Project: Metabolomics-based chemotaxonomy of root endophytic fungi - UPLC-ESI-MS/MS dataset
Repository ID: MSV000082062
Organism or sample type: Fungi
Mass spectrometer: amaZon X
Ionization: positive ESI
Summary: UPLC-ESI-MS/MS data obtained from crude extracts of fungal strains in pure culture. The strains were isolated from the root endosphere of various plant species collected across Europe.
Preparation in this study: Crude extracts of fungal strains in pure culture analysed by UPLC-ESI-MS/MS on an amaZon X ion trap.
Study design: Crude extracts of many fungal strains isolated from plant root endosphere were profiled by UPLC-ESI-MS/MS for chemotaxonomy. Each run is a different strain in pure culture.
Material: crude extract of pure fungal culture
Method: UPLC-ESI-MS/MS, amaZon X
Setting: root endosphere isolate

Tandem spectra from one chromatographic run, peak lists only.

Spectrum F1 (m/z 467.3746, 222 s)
(251.1469 19%)  (283.2233 19%)  (306.0530 19%)  (331.9483 17%)  (334.1063 31%)  (353.0536 17%)  (361.3948 28%)  (361.9313 20%)  (405.9582 24%)  (422.1117 27%)  (423.1584 100%)  (425.8001 22%)  (425.9671 18%)  (430.0171 25%)  (432.1336 30%)  (446.9555 23%)  (448.1773 62%)  (449.1140 23%)  (449.3068 28%)  (450.0927 28%)  (450.9525 31%)  (451.1575 28%)

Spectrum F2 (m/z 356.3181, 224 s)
(133.0656 100%)  (145.1021 21%)  (164.9979 40%)  (195.0149 41%)  (216.9176 77%)  (219.9908 15%)  (251.1330 34%)  (285.9327 18%)  (287.0625 68%)  (295.1496 20%)  (295.9243 24%)  (311.1786 17%)  (313.0760 32%)  (323.1928 16%)  (327.0202 35%)  (327.1998 23%)  (328.8030 15%)  (337.0909 57%)  (338.0885 97%)  (339.0016 16%)  (339.2163 27%)  (347.3656 18%)

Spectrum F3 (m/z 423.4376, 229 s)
(199.0531 26%)  (273.1633 23%)  (290.8092 9%)  (295.1776 14%)  (326.8970 26%)  (335.1017 19%)  (336.9905 8%)  (358.3625 10%)  (361.2388 11%)  (362.9908 10%)  (363.9394 14%)  (379.1073 58%)  (380.1537 17%)  (380.7719 15%)  (383.6797 17%)  (387.1142 26%)  (388.2117 10%)  (394.2094 22%)  (405.1245 100%)  (406.1528 57%)  (407.1165 18%)  (415.0222 12%)

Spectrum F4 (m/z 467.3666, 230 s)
(151.0040 14%)  (219.0218 7%)  (258.9275 11%)  (274.9591 12%)  (287.0968 10%)  (289.0219 10%)  (307.1477 8%)  (317.1082 10%)  (335.1620 10%)  (361.1204 11%)  (379.1454 11%)  (405.1673 8%)  (418.1469 9%)  (423.1916 100%)  (424.0244 13%)  (446.0954 9%)  (446.4441 21%)  (447.2469 54%)  (447.7771 12%)  (448.2675 29%)  (449.2039 18%)  (451.0196 8%)

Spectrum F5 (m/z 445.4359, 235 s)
(133.0622 100%)  (145.0064 29%)  (146.0440 9%)  (163.0043 14%)  (171.1155 12%)  (177.0417 44%)  (178.0478 7%)  (189.0444 54%)  (195.1008 45%)  (207.0305 34%)  (215.0569 43%)  (221.0204 19%)  (239.0983 31%)  (251.0750 58%)  (258.9775 12%)  (283.1318 16%)  (295.0716 44%)  (339.1787 51%)  (357.1593 84%)  (383.2130 12%)  (401.1978 65%)  (427.1997 32%)

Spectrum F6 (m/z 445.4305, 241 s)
(133.0617 100%)  (134.0882 16%)  (145.0609 47%)  (145.9329 12%)  (177.0260 91%)  (189.0023 42%)  (195.0720 38%)  (207.0277 18%)  (215.0117 32%)  (221.0970 20%)  (239.1193 49%)  (251.0900 53%)  (259.0849 9%)  (283.1369 12%)  (295.1171 51%)  (339.1364 41%)  (357.1600 61%)  (383.1278 15%)  (401.2394 79%)  (402.1528 11%)  (427.2149 14%)  (428.1496 10%)

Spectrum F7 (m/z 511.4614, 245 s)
(236.0545 6%)  (257.0846 11%)  (258.9593 12%)  (273.0220 9%)  (305.0217 7%)  (331.0838 9%)  (361.0141 17%)  (377.1777 15%)  (378.8971 18%)  (380.0219 8%)  (389.0221 10%)  (405.1027 24%)  (408.2092 13%)  (424.2095 10%)  (449.2331 32%)  (454.6509 11%)  (467.2016 100%)  (468.3345 18%)  (469.1170 23%)  (492.1942 28%)  (493.1385 21%)  (493.3523 35%)

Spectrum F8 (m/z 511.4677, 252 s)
(301.1786 7%)  (305.0215 8%)  (305.9906 33%)  (317.0212 8%)  (317.2425 33%)  (337.0843 8%)  (345.0501 15%)  (361.1092 38%)  (361.2766 13%)  (379.1465 9%)  (385.9910 11%)  (405.2176 12%)  (406.1779 14%)  (423.1271 61%)  (449.1447 68%)  (467.1445 100%)  (468.1361 22%)  (469.2091 22%)  (474.0840 12%)  (476.1003 11%)  (492.9908 31%)  (495.0355 9%)

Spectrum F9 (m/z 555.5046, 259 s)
(213.1467 9%)  (243.0838 12%)  (261.1780 7%)  (288.1467 9%)  (302.1160 10%)  (345.0254 7%)  (361.0918 8%)  (379.2938 26%)  (396.8345 11%)  (406.2421 14%)  (423.1562 29%)  (449.0947 11%)  (467.2791 32%)  (480.3058 8%)  (493.1995 16%)  (511.1725 100%)  (511.4452 12%)  (511.9284 15%)  (512.1827 29%)  (517.7407 8%)  (525.1779 7%)  (537.3655 24%)

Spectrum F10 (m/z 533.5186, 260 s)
(177.0334 73%)  (189.0134 35%)  (195.0683 22%)  (207.0429 13%)  (215.1099 39%)  (221.0676 16%)  (233.0063 11%)  (239.0798 62%)  (251.1687 29%)  (258.9009 18%)  (283.1199 67%)  (295.1865 30%)  (339.0942 35%)  (382.9407 16%)  (383.2022 16%)  (384.0536 12%)  (427.1997 42%)  (428.1467 17%)  (444.9846 15%)  (445.2366 72%)  (489.2098 100%)  (515.1654 28%)

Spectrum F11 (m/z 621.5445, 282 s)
(176.8648 23%)  (189.0763 17%)  (215.1200 35%)  (251.0536 41%)  (265.1717 20%)  (283.1102 36%)  (295.2291 19%)  (327.2311 27%)  (339.2869 17%)  (371.0825 29%)  (383.1252 22%)  (384.0845 20%)  (401.2323 19%)  (427.1639 33%)  (471.0955 22%)  (491.9968 19%)  (515.1805 27%)  (533.1887 100%)  (536.0222 18%)  (557.9003 18%)  (575.8031 18%)  (577.1855 80%)

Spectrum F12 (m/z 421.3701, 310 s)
(133.0807 100%)  (177.0498 55%)  (195.0787 27%)  (214.0330 53%)  (236.0898 61%)  (239.1655 41%)  (251.0617 16%)  (254.0219 25%)  (258.0661 45%)  (283.1173 26%)  (295.1093 15%)  (327.1383 44%)  (336.0739 18%)  (339.1705 26%)  (371.1488 38%)  (377.1991 59%)  (383.2104 19%)  (399.1797 34%)  (402.1387 76%)  (403.1439 37%)  (410.6599 63%)  (411.0975 74%)

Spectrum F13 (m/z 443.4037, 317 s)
(133.0655 65%)  (164.9749 47%)  (177.0876 65%)  (215.0570 51%)  (236.1017 51%)  (308.9875 45%)  (327.1407 48%)  (381.0753 36%)  (383.0607 57%)  (399.1570 88%)  (401.0245 39%)  (403.9804 37%)  (405.9903 49%)  (406.9371 32%)  (412.1284 33%)  (413.0645 39%)  (421.1954 38%)  (424.1001 67%)  (425.0592 100%)  (426.1016 66%)  (427.1392 96%)  (432.6953 64%)

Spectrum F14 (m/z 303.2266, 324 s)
(179.0143 16%)  (285.0054 100%)  (286.0360 14%)

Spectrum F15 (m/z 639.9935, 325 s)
(427.1729 6%)  (461.1887 10%)  (462.2106 4%)  (468.0417 5%)  (475.1405 4%)  (486.0690 6%)  (488.0970 54%)  (502.1503 4%)  (503.1248 12%)  (504.1263 5%)  (510.1050 7%)  (516.1892 4%)  (620.1479 6%)  (621.2524 100%)  (622.2018 33%)  (623.1322 71%)  (624.1233 4%)  (625.1075 4%)

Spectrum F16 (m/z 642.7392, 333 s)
(486.1324 4%)  (488.1124 11%)  (489.1368 5%)  (504.1407 4%)  (623.1924 100%)  (624.1235 46%)  (625.1308 10%)

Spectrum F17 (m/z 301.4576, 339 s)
(283.0316 100%)  (284.0218 21%)

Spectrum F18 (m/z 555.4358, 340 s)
(243.0442 39%)  (260.9606 48%)  (350.0613 66%)  (384.0097 35%)  (391.1467 28%)  (403.0626 26%)  (423.1770 62%)  (432.9531 66%)  (440.0853 29%)  (493.1345 42%)  (493.9984 55%)  (494.2496 39%)  (511.1263 81%)  (511.3012 44%)  (513.1631 39%)  (527.4281 37%)  (534.9749 41%)  (536.0698 100%)  (537.0651 86%)  (538.8127 37%)  (539.1666 34%)  (547.2791 56%)

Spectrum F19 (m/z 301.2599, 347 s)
(137.0342 4%)  (281.0973 13%)  (282.1426 10%)  (283.0039 100%)  (284.0296 16%)

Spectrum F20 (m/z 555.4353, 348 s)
(301.0920 26%)  (314.0846 26%)  (379.0992 42%)  (398.1238 45%)  (421.0875 22%)  (423.2206 23%)  (441.1788 38%)  (467.1006 33%)  (493.1544 23%)  (495.0391 55%)  (496.0885 37%)  (509.1755 24%)  (511.1892 100%)  (511.9717 38%)  (512.1783 24%)  (512.4375 23%)  (524.0541 36%)  (531.0530 24%)  (536.0992 68%)  (537.0811 76%)  (538.0759 71%)  (539.1987 62%)

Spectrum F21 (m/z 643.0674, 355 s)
(196.1268 7%)  (380.1321 8%)  (381.0025 7%)  (460.1265 7%)  (462.1232 14%)  (463.1234 6%)  (476.0899 5%)  (478.1464 18%)  (488.1592 74%)  (489.1422 22%)  (493.2427 6%)  (504.1140 100%)  (505.1187 39%)  (578.0138 7%)  (581.2017 7%)  (599.2111 19%)  (623.1660 30%)  (624.0997 13%)  (624.3610 5%)  (625.1111 20%)  (626.0428 5%)  (626.3484 6%)

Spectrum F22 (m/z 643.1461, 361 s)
(323.0322 7%)  (380.0543 9%)  (462.1324 17%)  (488.1137 18%)  (489.1381 12%)  (504.1054 23%)  (505.0649 9%)  (506.0448 9%)  (519.0230 6%)  (562.9714 9%)  (570.0160 8%)  (580.0093 38%)  (580.9929 18%)  (582.0204 7%)  (599.2555 26%)  (600.2558 7%)  (605.9772 8%)  (606.9637 7%)  (623.1182 18%)  (624.0210 100%)  (625.1571 37%)  (626.0877 27%)

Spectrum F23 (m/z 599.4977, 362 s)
(301.1760 30%)  (405.1722 40%)  (415.9595 28%)  (430.9910 22%)  (436.9872 21%)  (448.9099 21%)  (468.2542 25%)  (476.9456 100%)  (477.1168 23%)  (493.0486 35%)  (511.1273 24%)  (537.1227 62%)  (538.0598 29%)  (541.2727 20%)  (554.0833 28%)  (555.1970 87%)  (556.1974 21%)  (569.2844 27%)  (580.1648 75%)  (581.0624 75%)  (582.1786 37%)  (582.9711 59%)

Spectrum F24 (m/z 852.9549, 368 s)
(398.3167 23%)  (399.2844 8%)  (560.4206 4%)  (706.3961 100%)  (707.3737 45%)  (708.3522 8%)

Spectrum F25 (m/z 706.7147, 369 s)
(380.3450 11%)  (381.3322 4%)  (398.3278 51%)  (399.3061 14%)  (560.3310 100%)  (561.3129 48%)  (562.3376 8%)

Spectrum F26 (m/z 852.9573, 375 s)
(380.3637 3%)  (398.3567 21%)  (399.3105 6%)  (706.4333 100%)  (707.4031 51%)  (708.3536 9%)  (850.5582 6%)

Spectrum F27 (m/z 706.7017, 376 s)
(380.3512 7%)  (398.3665 48%)  (399.2604 16%)  (546.3281 4%)  (560.3401 100%)  (561.3301 46%)  (562.3430 9%)  (668.9924 3%)  (687.2562 5%)  (688.0984 3%)  (688.3491 3%)

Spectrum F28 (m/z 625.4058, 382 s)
(364.0412 7%)  (460.1707 9%)  (461.1059 5%)  (462.1626 13%)  (463.2250 3%)  (487.0788 9%)  (488.1188 100%)  (489.1159 36%)  (490.1962 3%)  (606.1315 4%)

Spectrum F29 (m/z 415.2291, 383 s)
(283.0216 7%)  (321.0611 3%)  (323.0561 5%)  (333.0970 4%)  (349.0372 100%)  (350.0690 22%)  (351.0667 17%)  (352.0836 3%)  (361.0726 38%)  (362.0394 10%)  (367.0797 46%)  (368.0892 7%)  (379.0627 75%)  (380.0291 15%)  (381.0703 4%)  (397.0737 12%)  (398.0495 3%)

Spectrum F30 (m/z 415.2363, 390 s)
(283.0180 9%)  (284.0469 5%)  (333.0650 4%)  (337.1085 5%)  (340.0735 4%)  (349.0629 100%)  (350.0512 24%)  (351.0685 7%)  (361.0608 34%)  (362.0973 7%)  (365.0384 6%)  (366.0601 8%)  (367.0812 46%)  (368.1076 5%)  (369.0844 4%)  (379.0852 81%)  (380.0555 19%)  (381.1455 4%)  (395.0881 7%)  (396.0305 20%)  (397.0915 23%)  (413.2988 20%)
